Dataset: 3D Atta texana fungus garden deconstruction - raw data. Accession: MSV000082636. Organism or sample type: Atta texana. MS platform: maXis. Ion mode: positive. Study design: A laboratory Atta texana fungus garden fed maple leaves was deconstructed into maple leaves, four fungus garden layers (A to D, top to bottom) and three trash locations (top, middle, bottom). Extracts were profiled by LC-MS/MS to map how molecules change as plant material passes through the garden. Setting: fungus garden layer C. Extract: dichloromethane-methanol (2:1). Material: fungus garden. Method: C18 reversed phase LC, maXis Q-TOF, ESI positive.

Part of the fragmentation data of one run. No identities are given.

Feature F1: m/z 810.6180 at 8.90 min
184.0725 = 38
305.1506 = 83
306.1521 = 32
323.1605 = 66
361.2130 = 40
379.2245 = 81
421.2511 = 37
435.2869 = 82
491.3453 = 46
509.3577 = 38
551.3719 = 89
552.3727 = 35
705.5422 = 100
706.5441 = 53

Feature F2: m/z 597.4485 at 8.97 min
191.1804 = 1
193.1182 = 2
203.0695 = 3
409.3462 = 2
411.3604 = 14
412.3643 = 4
443.3454 = 4
444.3592 = 2
469.3627 = 2
470.3629 = 1
487.3759 = 6
488.3784 = 3
554.4247 = 2
597.4489 = 100

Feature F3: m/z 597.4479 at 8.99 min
95.0821 = 7
97.1026 = 6
135.1182 = 6
221.0816 = 11
226.1432 = 7
251.1697 = 8
317.2109 = 6
411.3607 = 100
412.3633 = 39
426.3236 = 8
439.1991 = 8
443.3444 = 13
595.5399 = 10
597.4462 = 71

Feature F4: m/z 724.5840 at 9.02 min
276.2638 = 10
279.1371 = 8
335.1959 = 100
336.2010 = 18
353.2026 = 15
377.2424 = 7
391.2584 = 21
465.3321 = 53
466.3344 = 19
483.3340 = 9
595.4698 = 19
679.5305 = 23
680.5282 = 8
681.5327 = 7

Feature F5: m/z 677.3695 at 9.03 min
335.1961 = 15
336.1964 = 3
459.2204 = 2
460.2281 = 2
461.2418 = 2
465.3270 = 6
533.2623 = 4
575.2846 = 2
593.2778 = 6
595.4720 = 3
617.3468 = 28
618.3474 = 11
619.3503 = 4
677.3646 = 100

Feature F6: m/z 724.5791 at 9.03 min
276.2681 = 72
286.2749 = 11
294.2818 = 10
335.1964 = 100
336.2002 = 24
353.2078 = 18
377.2409 = 17
391.2614 = 17
465.3329 = 57
466.3426 = 10
483.3387 = 9
595.4715 = 14
679.5267 = 27
680.5266 = 11

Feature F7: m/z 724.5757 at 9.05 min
133.1029 = 12
259.2409 = 12
276.2678 = 100
277.2675 = 22
286.2734 = 22
294.2792 = 13
335.1981 = 41
391.2596 = 25
392.2599 = 12
409.2671 = 12
439.3533 = 13
465.3332 = 44
679.5211 = 20
721.4880 = 29

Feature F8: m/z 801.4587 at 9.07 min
492.1747 = 7
533.2559 = 53
534.2589 = 24
535.2625 = 4
592.2681 = 45
593.2748 = 100
594.2749 = 30
595.2841 = 6
801.4600 = 48

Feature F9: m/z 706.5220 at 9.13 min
135.1166 = 9
181.1218 = 11
280.1536 = 10
306.1342 = 21
324.1493 = 18
352.1388 = 13
370.1515 = 21
436.2672 = 24
438.2868 = 17
464.2661 = 12
482.2760 = 39
594.4006 = 61
595.4047 = 19
706.5249 = 100

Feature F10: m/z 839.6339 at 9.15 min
107.0510 = 12
316.1552 = 20
334.1653 = 20
338.1624 = 20
344.1497 = 16
360.1450 = 21
362.1610 = 100
363.1660 = 16
380.1706 = 61
436.2329 = 25
468.2984 = 12
563.2279 = 45
564.2275 = 14
619.2912 = 17

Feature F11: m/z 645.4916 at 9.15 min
177.0891 = 100
178.0904 = 13
193.1189 = 31
265.1776 = 20
286.1434 = 4
309.2025 = 20
337.2329 = 19
378.2226 = 4
469.3482 = 7

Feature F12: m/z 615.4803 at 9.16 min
177.0884 = 100
178.0914 = 10
193.1201 = 49
309.2045 = 9
337.2349 = 18
338.2365 = 6
469.3532 = 8

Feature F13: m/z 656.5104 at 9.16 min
149.0621 = 15
155.0707 = 10
169.0544 = 16
169.0824 = 10
177.0528 = 10
193.0484 = 10
195.0640 = 24
197.0802 = 11
221.0473 = 23
239.0545 = 100
241.0697 = 77
242.0739 = 9
257.0621 = 7
297.1303 = 16

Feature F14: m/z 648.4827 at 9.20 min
190.1233 = 45
245.1162 = 21
286.1448 = 100
287.1453 = 17
304.1532 = 30
322.1632 = 17
350.1583 = 12
378.2287 = 57
379.2315 = 20
406.2230 = 32
411.3611 = 13
412.3657 = 20
434.2894 = 14
648.4837 = 17

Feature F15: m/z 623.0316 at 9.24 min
181.1220 = 9
289.9441 = 10
331.9523 = 9
373.9649 = 9
393.9741 = 29
413.9772 = 13
415.9715 = 10
455.9866 = 18
475.9941 = 21
477.9889 = 34
540.0062 = 81
541.0040 = 9
558.0170 = 28
623.0308 = 100

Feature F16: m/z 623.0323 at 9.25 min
311.9498 = 7
331.9543 = 12
333.9468 = 6
351.9594 = 6
393.9710 = 23
413.9773 = 15
415.9739 = 15
455.9855 = 22
475.9931 = 24
477.9903 = 36
540.0057 = 100
541.0025 = 7
558.0156 = 31
623.0318 = 79

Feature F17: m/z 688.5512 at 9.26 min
163.1106 = 13
181.1215 = 100
183.1350 = 16
264.2657 = 13
265.2669 = 10
282.2783 = 47
283.2830 = 30
300.2910 = 16
301.1783 = 67
301.2910 = 16
302.1863 = 10
319.1897 = 19
667.6486 = 14
668.6509 = 9

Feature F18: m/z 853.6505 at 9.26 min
241.1989 = 5
288.1600 = 11
306.1682 = 14
332.1505 = 20
333.1430 = 6
334.1646 = 100
335.1688 = 23
352.1749 = 35
353.1735 = 7
445.2646 = 5
446.2790 = 6
464.2943 = 7
519.3343 = 8
853.6505 = 21

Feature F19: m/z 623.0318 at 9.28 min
289.9437 = 7
290.9268 = 5
331.9539 = 10
351.9630 = 9
393.9720 = 24
413.9802 = 9
415.9765 = 13
455.9861 = 16
475.9931 = 23
477.9901 = 38
540.0066 = 93
541.0071 = 12
558.0203 = 34
623.0343 = 100

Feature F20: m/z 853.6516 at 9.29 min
261.1563 = 8
288.1625 = 19
295.1140 = 17
306.1703 = 24
316.1540 = 18
332.1501 = 26
334.1637 = 100
335.1664 = 18
350.1618 = 15
352.1755 = 99
353.1789 = 18
464.3014 = 10
519.3416 = 13
853.6587 = 22

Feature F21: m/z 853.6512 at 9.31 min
270.1476 = 10
288.1597 = 14
295.1138 = 10
306.1709 = 31
316.1548 = 12
332.1508 = 15
334.1649 = 92
335.1686 = 19
350.1595 = 14
352.1739 = 100
353.1786 = 20
389.2086 = 8
519.3466 = 9
853.6520 = 21

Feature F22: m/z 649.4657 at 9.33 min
195.0625 = 5
211.0607 = 8
213.0748 = 34
229.0726 = 6
263.1270 = 6
304.1544 = 6
423.2014 = 5
425.2174 = 9
535.3344 = 7
537.3406 = 21
538.3467 = 9
589.4417 = 8
647.4487 = 28
649.4647 = 100

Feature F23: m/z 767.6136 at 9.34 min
234.1480 = 25
251.0926 = 14
277.1782 = 13
288.1245 = 10
290.1389 = 14
306.1327 = 15
307.1370 = 10
308.1499 = 100
309.1507 = 12
382.2213 = 18
480.3300 = 21
554.4067 = 22
666.5287 = 18
767.6088 = 15

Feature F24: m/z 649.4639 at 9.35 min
195.0648 = 9
213.0760 = 58
214.0801 = 9
294.1364 = 4
305.1694 = 5
423.1984 = 7
477.3204 = 14
535.3228 = 16
536.3254 = 5
537.3342 = 12
538.3402 = 8
589.4405 = 19
647.4480 = 31
649.4667 = 100

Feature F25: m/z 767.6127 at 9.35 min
210.0755 = 11
262.1461 = 11
277.1778 = 12
290.1390 = 13
306.1353 = 17
308.1493 = 100
309.1539 = 16
382.2234 = 36
424.2689 = 23
442.2833 = 9
480.3318 = 9
512.3584 = 11
554.4062 = 19
666.5289 = 38

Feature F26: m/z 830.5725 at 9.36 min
242.1574 = 6
306.1719 = 6
334.1654 = 16
335.1698 = 10
352.1746 = 15
353.1700 = 4
533.2492 = 7
592.2626 = 5
593.2705 = 9
658.4312 = 6
770.5508 = 16
771.5635 = 7
828.5646 = 8
830.5756 = 100

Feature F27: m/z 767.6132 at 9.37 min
234.1496 = 6
244.1309 = 6
262.1440 = 10
290.1392 = 25
306.1349 = 11
308.1492 = 100
309.1539 = 17
326.1602 = 15
382.2244 = 15
424.2707 = 14
442.2774 = 6
554.4021 = 5
666.5289 = 15
767.6141 = 8

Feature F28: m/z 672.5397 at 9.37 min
137.0586 = 8
149.0569 = 9
183.0631 = 7
193.0502 = 13
194.0541 = 7
195.0636 = 21
211.0603 = 75
212.0632 = 7
213.0748 = 100
214.0805 = 10
229.0725 = 11
231.0834 = 19
343.2059 = 9
411.3701 = 7

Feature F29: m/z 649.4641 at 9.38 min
193.0466 = 12
211.0632 = 29
213.0773 = 53
363.1843 = 11
474.2948 = 12
475.3038 = 17
477.3167 = 19
535.3245 = 25
536.3302 = 11
537.3370 = 12
589.4468 = 19
590.4514 = 14
647.4496 = 85
649.4666 = 100

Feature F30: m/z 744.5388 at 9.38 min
262.1479 = 5
280.1532 = 3
290.1415 = 4
305.1722 = 4
308.1496 = 23
309.1491 = 4
460.2670 = 4
572.3904 = 11
573.3983 = 5
632.4061 = 7
684.5189 = 16
685.5184 = 8
742.5233 = 7
744.5363 = 100

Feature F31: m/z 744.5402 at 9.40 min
251.0917 = 8
253.1069 = 6
264.2719 = 10
290.1386 = 4
308.1488 = 18
309.1548 = 5
326.1559 = 6
363.1713 = 6
572.3921 = 10
632.4138 = 10
684.5147 = 17
685.5272 = 5
742.5267 = 11
744.5392 = 100

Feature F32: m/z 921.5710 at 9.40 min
591.2548 = 15
592.2662 = 12
593.2722 = 17
605.2439 = 17
606.2471 = 12
625.2670 = 100
626.2671 = 35
642.2740 = 24
643.2772 = 51
644.2863 = 12
901.5418 = 17
903.5588 = 14
919.5580 = 42
921.5765 = 27

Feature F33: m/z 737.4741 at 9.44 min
216.1370 = 5
244.1354 = 7
262.1418 = 8
272.1296 = 3
280.1560 = 7
290.1413 = 13
306.1355 = 8
308.1480 = 69
309.1512 = 8
326.1600 = 4
411.3630 = 5
575.4299 = 16
576.4286 = 4
737.4740 = 100

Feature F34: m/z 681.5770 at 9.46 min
190.1224 = 7
192.1382 = 21
193.1404 = 7
220.0965 = 16
234.1094 = 7
236.1262 = 7
262.1071 = 61
263.1081 = 7
264.1230 = 100
265.1235 = 14
280.1166 = 36
281.1187 = 7
282.1341 = 33
283.1347 = 13

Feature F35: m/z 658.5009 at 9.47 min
165.0885 = 3
225.0744 = 5
227.0914 = 4
320.1090 = 2
416.2410 = 3
432.2348 = 11
434.2507 = 10
435.2532 = 3
544.3605 = 18
545.3644 = 4
546.3749 = 30
547.3755 = 8
656.4836 = 42
658.4973 = 100

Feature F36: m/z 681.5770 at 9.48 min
163.1122 = 9
168.1011 = 5
190.1208 = 12
192.1375 = 10
220.0945 = 6
236.1277 = 9
262.1068 = 21
264.1232 = 100
265.1259 = 20
280.1178 = 14
282.1338 = 52
283.1350 = 4

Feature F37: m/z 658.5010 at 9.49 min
225.0775 = 2
227.0922 = 2
264.1227 = 2
265.1255 = 3
432.2351 = 3
434.2527 = 11
435.2524 = 4
544.3623 = 5
545.3581 = 2
546.3774 = 28
547.3803 = 12
548.3796 = 3
656.4937 = 15
658.5038 = 100

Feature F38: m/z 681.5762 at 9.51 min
168.1037 = 4
190.1218 = 9
192.1395 = 17
236.1284 = 9
264.1222 = 100
265.1266 = 13
282.1335 = 35
283.1328 = 7

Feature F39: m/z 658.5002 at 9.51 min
207.0645 = 1
225.0779 = 4
227.0920 = 2
322.1332 = 2
345.1380 = 2
416.2357 = 2
434.2556 = 11
435.2553 = 4
544.3676 = 2
546.3774 = 37
547.3796 = 13
549.3409 = 2
656.5145 = 2
658.5013 = 100

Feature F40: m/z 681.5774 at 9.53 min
111.0474 = 7
147.1180 = 6
163.1104 = 9
189.1635 = 6
190.1199 = 13
192.1370 = 23
225.0756 = 15
236.1281 = 9
262.1075 = 8
264.1222 = 100
265.1302 = 13
282.1346 = 32
283.1352 = 8
300.2874 = 7

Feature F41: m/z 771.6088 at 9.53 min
182.0805 = 37
200.0921 = 23
211.0579 = 15
228.0855 = 38
246.0973 = 17
276.2670 = 25
290.2847 = 35
312.2163 = 19
340.2140 = 15
424.2720 = 20
442.2817 = 22
554.4032 = 34
666.5300 = 100
667.5336 = 42

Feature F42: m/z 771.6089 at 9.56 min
182.0825 = 50
200.0902 = 32
210.0754 = 22
211.0604 = 24
228.0867 = 89
276.2646 = 52
290.2825 = 37
312.2143 = 31
424.2692 = 28
442.2852 = 22
554.4019 = 28
555.4054 = 30
666.5284 = 100
667.5350 = 54

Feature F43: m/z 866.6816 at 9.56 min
305.1512 = 100
323.1592 = 57
417.2723 = 35
435.2844 = 81
449.2988 = 28
533.2540 = 48
547.4098 = 60
565.4230 = 54
592.2675 = 37
593.2723 = 60
607.4354 = 81
608.4303 = 26
761.6020 = 48
762.6039 = 31

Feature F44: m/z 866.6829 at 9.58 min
305.1517 = 25
323.1567 = 34
417.2762 = 29
435.2872 = 40
477.2995 = 26
533.2551 = 51
547.4092 = 42
548.4185 = 20
565.4182 = 26
592.2667 = 56
593.2799 = 100
607.4388 = 61
608.4322 = 31
761.6058 = 30

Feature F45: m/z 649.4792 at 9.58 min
149.1334 = 9
203.1047 = 6
204.1139 = 10
239.0909 = 6
255.2005 = 6
468.3553 = 18
469.3629 = 7
495.2633 = 24
496.2671 = 10
551.3290 = 26
607.3911 = 8
647.5178 = 6
647.5463 = 7
649.4811 = 100

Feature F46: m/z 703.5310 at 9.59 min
177.0884 = 100
178.0938 = 16
193.1195 = 20
265.1754 = 56
281.2053 = 5
335.1824 = 5
337.2343 = 31
338.2455 = 6
355.2421 = 4
425.3296 = 7
426.3210 = 5
492.3358 = 4
497.3786 = 7

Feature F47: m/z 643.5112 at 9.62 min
177.0883 = 100
178.0906 = 12
193.1198 = 55
337.2342 = 38
338.2376 = 8
497.3813 = 15

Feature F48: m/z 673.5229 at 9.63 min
165.0940 = 8
171.1174 = 4
177.0878 = 100
178.0910 = 6
181.1214 = 4
193.1184 = 42
265.1771 = 32
266.1793 = 5
337.2350 = 47
353.2609 = 5
425.3183 = 5
497.3827 = 9

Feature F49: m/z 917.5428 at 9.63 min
519.2373 = 13
520.2496 = 30
521.2570 = 14
592.2700 = 14
593.2717 = 46
606.2787 = 12
623.2517 = 21
745.3622 = 100
746.3631 = 51
747.3680 = 11
899.5032 = 12
901.5586 = 18
915.5229 = 15
917.5431 = 75

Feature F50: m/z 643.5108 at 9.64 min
177.0880 = 100
178.0876 = 11
179.1036 = 5
193.1206 = 51
194.1240 = 8
265.1761 = 5
337.2325 = 42
338.2370 = 10
353.2679 = 6
497.3763 = 12
498.3826 = 5

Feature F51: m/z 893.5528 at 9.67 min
539.2401 = 100
540.2466 = 47
541.2527 = 8
563.2247 = 8
614.2422 = 5
615.2524 = 21
616.2650 = 10
619.2957 = 4
893.5551 = 21

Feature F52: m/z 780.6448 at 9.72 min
251.1409 = 12
279.1349 = 24
391.2601 = 100
392.2630 = 21
393.2647 = 8
409.2721 = 24
410.2764 = 10
493.3927 = 8
521.3917 = 33
522.3952 = 12
577.4521 = 8
651.5229 = 12
735.5857 = 17
736.5852 = 13

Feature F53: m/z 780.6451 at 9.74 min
233.1252 = 12
251.1388 = 15
279.1335 = 13
297.1440 = 11
363.2619 = 11
391.2586 = 100
392.2643 = 38
409.2683 = 35
521.3928 = 43
522.3979 = 19
523.4060 = 9
651.5341 = 16
735.5836 = 20
736.5850 = 12

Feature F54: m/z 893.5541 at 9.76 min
362.1584 = 4
539.2429 = 100
540.2458 = 35
541.2498 = 7
615.2603 = 20
616.2632 = 7
893.5553 = 15

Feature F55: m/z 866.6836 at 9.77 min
533.2538 = 50
592.2668 = 46
593.2747 = 100

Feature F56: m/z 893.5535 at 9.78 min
362.1568 = 5
380.1678 = 4
539.2404 = 100
540.2433 = 35
541.2457 = 7
615.2558 = 18
616.2608 = 5
893.5551 = 13

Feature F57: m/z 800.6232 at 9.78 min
195.0985 = 11
203.0689 = 12
221.0804 = 19
222.0804 = 12
249.0777 = 18
265.0735 = 29
267.0872 = 100
268.0923 = 18
283.0808 = 21
285.0957 = 59
286.0981 = 13
287.1037 = 12
341.1631 = 14
410.2523 = 15

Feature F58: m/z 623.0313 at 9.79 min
289.9438 = 11
290.9389 = 10
331.9477 = 13
352.9405 = 11
393.9680 = 27
415.9754 = 19
455.9904 = 15
457.9804 = 11
475.9911 = 37
477.9918 = 60
540.0075 = 100
541.0137 = 16
558.0167 = 62
623.0353 = 81

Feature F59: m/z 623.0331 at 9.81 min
204.9726 = 10
351.9539 = 11
353.9514 = 9
393.9703 = 24
413.9735 = 18
415.9710 = 23
434.9605 = 9
455.9879 = 12
475.9958 = 20
477.9904 = 35
540.0051 = 91
540.9977 = 10
558.0150 = 37
623.0338 = 100

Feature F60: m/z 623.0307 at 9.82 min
269.9343 = 9
331.9537 = 9
351.9619 = 14
393.9731 = 22
405.3734 = 11
413.9741 = 13
415.9713 = 13
455.9878 = 16
475.9902 = 23
477.9888 = 44
540.0059 = 100
541.0143 = 11
558.0170 = 29
623.0307 = 82
